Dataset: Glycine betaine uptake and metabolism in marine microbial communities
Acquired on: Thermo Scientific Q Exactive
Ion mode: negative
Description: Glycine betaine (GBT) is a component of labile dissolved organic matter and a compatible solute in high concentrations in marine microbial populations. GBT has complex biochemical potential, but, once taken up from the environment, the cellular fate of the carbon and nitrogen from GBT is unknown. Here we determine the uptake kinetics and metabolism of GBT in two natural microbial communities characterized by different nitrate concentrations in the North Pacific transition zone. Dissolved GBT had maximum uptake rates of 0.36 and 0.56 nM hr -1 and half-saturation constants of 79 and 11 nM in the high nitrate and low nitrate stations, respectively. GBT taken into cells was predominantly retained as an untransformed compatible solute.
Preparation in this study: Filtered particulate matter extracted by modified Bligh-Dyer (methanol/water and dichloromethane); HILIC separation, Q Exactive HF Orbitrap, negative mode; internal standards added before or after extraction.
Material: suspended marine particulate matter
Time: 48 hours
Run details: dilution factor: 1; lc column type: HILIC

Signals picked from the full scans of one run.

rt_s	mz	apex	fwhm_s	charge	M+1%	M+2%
617	167.013	4.2e5	29	-	-	-
617	256.911	9.5e4	11	-	-	-
618	216.971	1.2e5	10	-	-	-
619	61.027	3.1e5	17	-	-	-
619	166.957	1.3e5	19	-	-	-
620	115.039	2.7e5	23	-	-	-
620	215.074	1.8e5	41	-	-	-
620	76.990	1.0e5	6	-	-	-
621	89.023	9.1e4	6	-	-	-
622	228.010	1.6e5	16	-	-	-
622	210.059	7.6e4	5	-	-	-
623	244.904	1.3e5	14	-	-	-
623	213.074	1.3e5	6	-	-	-
625	163.062	3.8e5	6	-	-	-
625	131.036	3.4e5	8	-	-	-
625	159.067	2.5e5	5	-	-	-
625	122.035	2.5e5	9	-	-	-
625	189.078	2.4e5	9	-	-	-
625	107.024	1.6e5	7	-	-	-
625	149.045	1.3e5	10	-	-	-
626	116.933	1.3e5	43	-	-	-
626	146.024	1.3e5	11	-	-	-
627	162.067	1.6e5	12	-	-	-
627	114.019	1.0e5	6	-	-	-
629	181.071	4.4e5	13	-	-	-
629	297.057	2.3e5	11	-	-	-
629	328.879	1.6e5	6	-	-	-
629	291.040	1.5e5	12	-	-	-
630	275.075	4.1e5	13	-	-	-
630	61.027	3.7e5	23	-	-	-
630	256.237	1.9e5	83	-	-	-
630	129.091	1.4e5	45	-	-	-
631	60.967	3.6e5	44	-	-	-
631	61.036	3.2e5	119	-	-	-
631	289.070	2.6e5	9	-	-	-
631	114.935	2.5e5	14	-	-	-
631	88.003	1.6e5	28	-	-	-
631	331.033	1.1e5	9	-	-	-
632	61.017	5.0e5	15	-	-	-
632	94.992	1.5e5	49	-	-	-
632	165.040	9.6e4	9	-	-	-
634	171.138	1.3e5	14	-	-	-
636	115.003	1.0e5	8	-	-	-
638	85.028	1.2e5	9	-	-	-
639	237.125	1.8e5	74	-	-	-
639	161.045	1.0e5	6	-	-	-
640	60.957	3.6e5	14	-	-	-
640	82.029	3.3e5	17	-	-	-
640	173.082	2.5e5	14	-	-	-
640	147.067	1.7e5	6	-	-	-
640	60.763	1.4e5	8	-	-	-
640	149.046	1.2e5	12	-	-	-
640	92.050	1.1e5	20	-	-	-
641	194.906	5.6e5	22	-	-	-
641	80.916	1.9e5	52	-	-	-
641	164.035	1.8e5	14	-	-	-
641	78.918	1.7e5	21	-	-	-
641	150.937	1.6e5	18	-	-	-
641	134.972	1.5e5	13	-	-	-
641	137.035	1.3e5	10	-	-	-
641	117.928	1.3e5	9	-	-	-
642	96.976	4.2e5	18	-	-	-
642	194.940	2.3e5	16	-	-	-
642	310.903	1.3e5	9	-	-	-
642	96.984	1.1e5	13	-	-	-
643	134.960	2.4e5	16	-	-	-
643	155.946	2.2e5	13	-	-	-
643	210.931	1.9e5	12	-	-	-
644	173.957	4.7e5	14	-	-	-
644	61.017	4.1e5	10	-	-	-
644	102.055	1.5e5	63	-	-	-
644	348.870	1.2e5	8	-	-	-
645	208.934	4.1e5	11	-	-	-
645	174.954	3.0e5	12	-	-	-
646	232.925	3.6e5	12	-	-	-
646	339.905	2.1e5	28	-	-	-
646	406.903	1.3e5	7	-	-	-
646	138.019	1.1e5	10	-	-	-
646	141.001	8.6e4	13	-	-	-
647	84.008	2.1e5	38	-	-	-
647	228.009	1.7e5	12	-	-	-
648	121.051	6.0e5	4	-	-	-
648	65.013	5.9e5	11	-	-	-
648	92.024	5.8e5	5	-	-	-
648	134.035	5.8e5	8	-	-	-
648	159.067	5.7e5	10	-	-	-
648	150.067	5.6e5	4	-	-	-
648	157.051	5.5e5	5	-	-	-
648	130.040	5.3e5	11	-	-	-
648	186.078	5.3e5	4	-	-	-
648	171.067	5.1e5	10	-	-	-
648	105.045	4.8e5	9	-	-	-
648	118.040	4.8e5	19	-	-	-
648	162.067	4.7e5	8	-	-	-
648	189.077	4.0e5	5	-	-	-
648	123.055	3.9e5	5	-	-	-
648	133.051	3.9e5	13	-	-	-
648	175.062	3.8e5	11	-	-	-
648	124.051	3.7e5	10	-	-	-
648	187.062	3.2e5	4	-	-	-
648	161.046	3.1e5	4	-	-	-
648	111.055	2.8e5	6	-	-	-
648	125.035	2.2e5	13	-	-	-
648	95.024	2.1e5	15	-	-	-
648	108.019	2.0e5	9	-	-	-
648	195.051	1.8e5	16	-	-	-
648	96.008	1.5e5	14	-	-	-
648	114.019	1.4e5	12	-	-	-
648	187.097	9.0e4	9	-	-	-
649	89.023	1.1e5	13	-	-	-
649	129.055	8.2e4	6	-	-	-
650	61.010	1.7e5	9	-	-	-
650	172.976	1.2e5	6	-	-	-
651	93.008	2.0e5	5	-	-	-
651	90.009	1.5e5	10	-	-	-
651	235.954	1.4e5	10	-	-	-
651	166.022	1.1e5	6	-	-	-
652	166.957	1.5e5	10	-	-	-
652	76.990	1.2e5	16	-	-	-
652	293.176	1.2e5	14	-	-	-
653	107.043	3.7e5	12	-	-	-
653	82.040	3.4e5	10	-	-	-
653	138.066	2.3e5	40	-	-	-
654	228.932	3.1e5	36	-	-	-
654	228.006	2.2e5	50	-	-	-
654	60.973	1.8e5	17	-	-	-
655	85.028	1.4e5	20	-	-	-
656	60.979	2.4e5	41	-	-	-
656	91.021	2.4e5	182	-	-	-
657	61.027	3.1e5	14	-	-	-
657	188.939	2.6e5	20	-	-	-
657	74.024	1.5e5	12	-	-	-
657	196.935	1.1e5	12	-	-	-
659	114.935	2.2e5	14	-	-	-
663	115.039	1.7e5	13	-	-	-
663	61.005	1.6e5	19	-	-	-
663	79.956	1.5e5	13	-	-	-
663	284.268	1.2e5	6	-	-	-
663	146.024	1.0e5	15	-	-	-
663	172.976	9.3e4	9	-	-	-
664	99.019	2.1e5	9	-	-	-
664	114.019	1.0e5	11	-	-	-
665	78.918	1.2e5	12	-	-	-
665	199.170	1.1e5	20	-	-	-
666	210.059	1.4e5	41	-	-	-
667	130.027	1.4e5	14	-	-	-
668	228.007	2.2e5	23	-	-	-
668	61.008	1.6e5	15	-	-	-
669	404.560	1.9e5	31	-	-	-
670	227.916	1.3e5	8	-	-	-
671	61.017	3.5e5	14	-	-	-
671	280.906	2.6e5	13	-	-	-
671	187.061	9.6e4	11	-	-	-
673	60.974	1.9e5	7	-	-	-
673	238.949	1.4e5	19	-	-	-
674	105.935	1.4e5	44	-	-	-
674	87.008	1.3e5	31	-	-	-
675	312.131	2.5e5	9	-	-	-
675	61.005	2.1e5	6	-	-	-
675	74.024	1.6e5	32	-	-	-
675	256.237	1.4e5	15	-	-	-
675	85.028	1.2e5	6	-	-	-
676	262.908	2.4e5	59	-	-	-
676	88.039	2.1e5	10	-	-	-
676	129.091	1.4e5	7	-	-	-
677	114.935	2.6e5	24	-	-	-
677	190.918	1.4e5	10	-	-	-
678	162.959	3.2e5	48	-	-	-
679	116.933	1.3e5	38	-	-	-
680	91.058	4.4e5	14	-	-	-
680	328.880	1.5e5	43	-	-	-
682	115.039	2.7e5	18	-	-	-
682	85.028	1.1e5	4	-	-	-
683	243.099	2.0e5	13	-	-	-
683	184.062	1.2e5	6	-	-	-
683	96.056	1.0e5	7	-	-	-
683	195.051	8.7e4	6	-	-	-
684	133.051	2.8e5	13	-	-	-
684	228.004	2.0e5	12	-	-	-
684	177.041	1.6e5	13	-	-	-
684	312.902	1.1e5	11	-	-	-
685	210.059	1.9e5	20	-	-	-
685	61.009	1.7e5	13	-	-	-
686	65.013	5.4e5	12	-	-	-
686	107.024	2.3e5	7	-	-	-
686	124.051	2.3e5	7	-	-	-
686	161.046	8.4e4	8	-	-	-
687	68.013	5.7e5	5	-	-	-
687	92.024	4.8e5	4	-	-	-
687	81.045	3.6e5	7	-	-	-
687	60.967	2.8e5	21	-	-	-
687	95.024	2.6e5	6	-	-	-
687	111.055	2.4e5	19	-	-	-
687	110.035	2.3e5	13	-	-	-
687	147.067	2.1e5	15	-	-	-
687	321.050	2.1e5	9	-	-	-
687	228.007	1.7e5	14	-	-	-
687	249.970	1.5e5	125	-	-	-
687	166.957	1.3e5	9	-	-	-
688	60.979	2.2e5	10	-	-	-
688	191.056	1.1e5	17	-	-	-
689	330.061	1.5e5	7	-	-	-
690	61.991	1.4e5	9	-	-	-
691	64.000	1.7e5	13	-	-	-
691	293.176	9.6e4	17	-	-	-
692	289.055	2.8e5	15	-	-	-
693	345.012	1.4e5	8	-	-	-
694	136.051	5.3e5	5	-	-	-
694	120.056	5.1e5	10	-	-	-
694	131.035	4.8e5	11	-	-	-
694	148.051	4.8e5	8	-	-	-
694	122.035	4.5e5	12	-	-	-
694	105.045	4.5e5	15	-	-	-
694	121.051	4.4e5	14	-	-	-
694	118.040	4.2e5	5	-	-	-
694	163.062	4.1e5	15	-	-	-
694	228.002	2.0e5	21	-	-	-
694	144.056	1.9e5	18	-	-	-
694	149.046	1.3e5	5	-	-	-
694	100.039	1.2e5	13	-	-	-
694	78.918	1.2e5	14	-	-	-
694	85.028	1.2e5	9	-	-	-
694	190.073	1.1e5	8	-	-	-
695	76.990	1.3e5	33	-	-	-
695	194.905	7.9e4	6	-	-	-
696	129.091	1.2e5	15	-	-	-
696	146.024	9.1e4	14	-	-	-
697	318.097	3.4e5	8	-	-	-
697	61.027	3.2e5	45	-	-	-
697	60.957	3.0e5	21	-	-	-
697	215.074	2.6e5	26	-	-	-
697	61.998	2.6e5	20	-	-	-
697	314.882	9.5e4	9	-	-	-
698	337.907	4.7e5	114	-	-	-
698	60.978	2.1e5	13	-	-	-
698	256.096	1.3e5	5	-	-	-
698	312.902	8.9e4	14	-	-	-
699	166.957	1.5e5	13	-	-	-
700	171.006	3.2e5	14	-	-	-
700	226.054	3.1e5	27	-	-	-
700	94.992	1.9e5	43	-	-	-
701	166.029	2.1e5	8	-	-	-
701	198.078	1.9e5	19	-	-	-
701	146.072	1.6e5	11	-	-	-
701	190.918	1.5e5	10	-	-	-
701	93.008	1.1e5	4	-	-	-
702	92.024	4.9e5	5	-	-	-
702	171.067	4.4e5	6	-	-	-
702	148.961	3.5e5	45	-	-	-
702	110.035	2.8e5	5	-	-	-
702	186.078	2.7e5	8	-	-	-
702	107.043	2.6e5	5	-	-	-
702	124.051	2.4e5	5	-	-	-
702	99.019	2.3e5	14	-	-	-
702	162.067	2.2e5	5	-	-	-
702	108.019	2.0e5	11	-	-	-
702	138.066	1.7e5	6	-	-	-
702	149.046	1.7e5	4	-	-	-
702	244.904	1.6e5	22	-	-	-
704	85.028	1.6e5	6	-	-	-
704	75.993	1.2e5	6	-	-	-
705	145.061	3.9e5	12	-	-	-
705	246.930	2.8e5	19	-	-	-
705	60.974	1.4e5	8	-	-	-
705	346.876	1.4e5	9	-	-	-
706	61.998	2.1e5	12	-	-	-
707	280.104	1.9e5	9	-	-	-
707	256.237	1.1e5	12	-	-	-
709	61.017	4.9e5	6	-	-	-
709	60.967	3.6e5	7	-	-	-
709	125.899	1.3e5	21	-	-	-
709	80.916	1.3e5	35	-	-	-
710	65.013	4.2e5	7	-	-	-
710	177.078	1.2e5	4	-	-	-
710	138.019	1.1e5	13	-	-	-
711	211.038	2.5e5	12	-	-	-
711	64.000	1.5e5	14	-	-	-
711	173.046	1.3e5	23	-	-	-
712	341.109	3.0e5	13	-	-	-
712	397.114	1.3e5	10	-	-	-
712	293.176	1.0e5	8	-	-	-
713	352.147	4.6e5	12	-	-	-
713	137.940	1.9e5	38	-	-	-
713	375.120	1.4e5	10	-	-	-
714	416.145	4.0e5	10	-	-	-
714	391.097	1.5e5	8	-	-	-
714	112.985	1.1e5	6	-	-	-
714	355.154	8.6e4	6	-	-	-
715	375.132	4.1e5	14	-	-	-
715	389.127	1.8e5	9	-	-	-
715	210.059	1.2e5	22	-	-	-
716	397.101	1.7e5	11	-	-	-
718	166.957	1.1e5	7	-	-	-
719	61.027	3.2e5	20	-	-	-
719	249.970	1.4e5	54	-	-	-
720	148.051	4.6e5	4	-	-	-
720	121.051	4.5e5	10	-	-	-
720	163.062	4.1e5	10	-	-	-
720	171.067	3.9e5	6	-	-	-
720	157.051	3.9e5	5	-	-	-
720	136.051	3.8e5	10	-	-	-
720	118.040	3.5e5	9	-	-	-
720	159.067	3.3e5	10	-	-	-
720	133.051	2.7e5	9	-	-	-
720	177.078	2.4e5	7	-	-	-
720	147.067	2.3e5	7	-	-	-
720	146.072	2.2e5	6	-	-	-
720	162.067	2.0e5	7	-	-	-
720	256.891	2.0e5	46	-	-	-
720	144.056	1.8e5	10	-	-	-
720	187.062	1.8e5	6	-	-	-
720	352.045	1.8e5	13	-	-	-
720	189.077	1.6e5	19	-	-	-
720	114.019	1.3e5	23	-	-	-
721	131.035	5.9e5	6	-	-	-
721	120.056	4.5e5	10	-	-	-
722	87.008	1.7e5	51	-	-	-
723	244.904	1.9e5	16	-	-	-
723	172.062	1.8e5	10	-	-	-
723	92.049	1.4e5	10	-	-	-
723	116.933	1.2e5	17	-	-	-
723	76.969	1.1e5	6	-	-	-
724	373.024	1.9e5	10	-	-	-
725	139.032	2.5e5	12	-	-	-
725	346.057	1.8e5	12	-	-	-
725	129.091	1.4e5	15	-	-	-
725	198.078	1.4e5	7	-	-	-
725	166.957	9.9e4	6	-	-	-
727	60.967	2.9e5	13	-	-	-
727	172.976	1.4e5	33	-	-	-
728	129.055	7.7e4	8	-	-	-
729	184.007	1.2e5	41	-	-	-
731	161.045	2.0e5	17	-	-	-
731	60.979	1.8e5	17	-	-	-
731	299.987	1.3e5	7	-	-	-
732	226.018	3.0e5	11	-	-	-
732	60.967	2.8e5	7	-	-	-
732	95.024	1.9e5	9	-	-	-
732	173.083	1.5e5	9	-	-	-
732	337.063	1.1e5	6	-	-	-
733	61.003	4.6e5	8	-	-	-
733	147.042	1.3e5	9	-	-	-
734	102.055	5.6e5	10	-	-	-
734	208.020	3.1e5	14	-	-	-
734	186.025	2.8e5	11	-	-	-
734	241.996	2.2e5	11	-	-	-
734	315.082	1.7e5	9	-	-	-
734	337.052	1.1e5	6	-	-	-
734	111.055	1.1e5	6	-	-	-
735	202.003	3.4e5	11	-	-	-
735	60.974	2.0e5	38	-	-	-
735	273.993	1.5e5	18	-	-	-
735	291.991	1.5e5	12	-	-	-
736	68.013	3.6e5	13	-	-	-
738	307.968	1.8e5	14	-	-	-
738	92.050	1.1e5	19	-	-	-
739	256.237	1.3e5	43	-	-	-
739	149.046	1.1e5	14	-	-	-
741	131.035	5.4e5	9	-	-	-
741	61.036	3.1e5	41	-	-	-
741	162.067	2.6e5	16	-	-	-
741	172.062	1.7e5	8	-	-	-
742	348.870	8.5e4	9	-	-	-
743	214.048	3.7e5	10	-	-	-
743	116.933	8.1e4	11	-	-	-
744	60.981	6.1e5	6	-	-	-
744	132.029	2.7e5	15	-	-	-
744	238.949	1.5e5	14	-	-	-
744	61.010	1.4e5	6	-	-	-
744	129.091	9.7e4	8	-	-	-
744	189.078	2.1e5	4	-	-	-
744	76.990	1.8e5	7	-	-	-
745	157.051	3.3e5	11	-	-	-
745	147.067	2.2e5	12	-	-	-
745	186.078	1.9e5	12	-	-	-
745	346.877	1.4e5	13	-	-	-
745	119.024	1.4e5	9	-	-	-
746	60.967	3.0e5	18	-	-	-
746	272.925	1.2e5	9	-	-	-
746	237.125	9.2e4	17	-	-	-
747	114.935	2.1e5	48	-	-	-
747	85.028	1.6e5	19	-	-	-
748	247.912	2.3e5	8	-	-	-
748	328.880	1.8e5	16	-	-	-
748	125.899	1.1e5	18	-	-	-
749	64.000	1.7e5	7	-	-	-
749	78.918	1.6e5	14	-	-	-
749	312.903	1.1e5	9	-	-	-
750	135.944	3.8e5	102	-	-	-
750	256.911	2.2e5	21	-	-	-
750	164.939	1.0e5	9	-	-	-
751	88.003	1.6e5	14	-	-	-
752	77.053	3.0e5	10	-	-	-
752	73.028	2.6e5	75	-	-	-
752	76.990	1.3e5	8	-	-	-
752	129.055	1.1e5	8	-	-	-
752	211.918	1.0e5	11	-	-	-
753	80.916	1.9e5	18	-	-	-
753	171.138	1.7e5	16	-	-	-
753	210.059	1.4e5	23	-	-	-
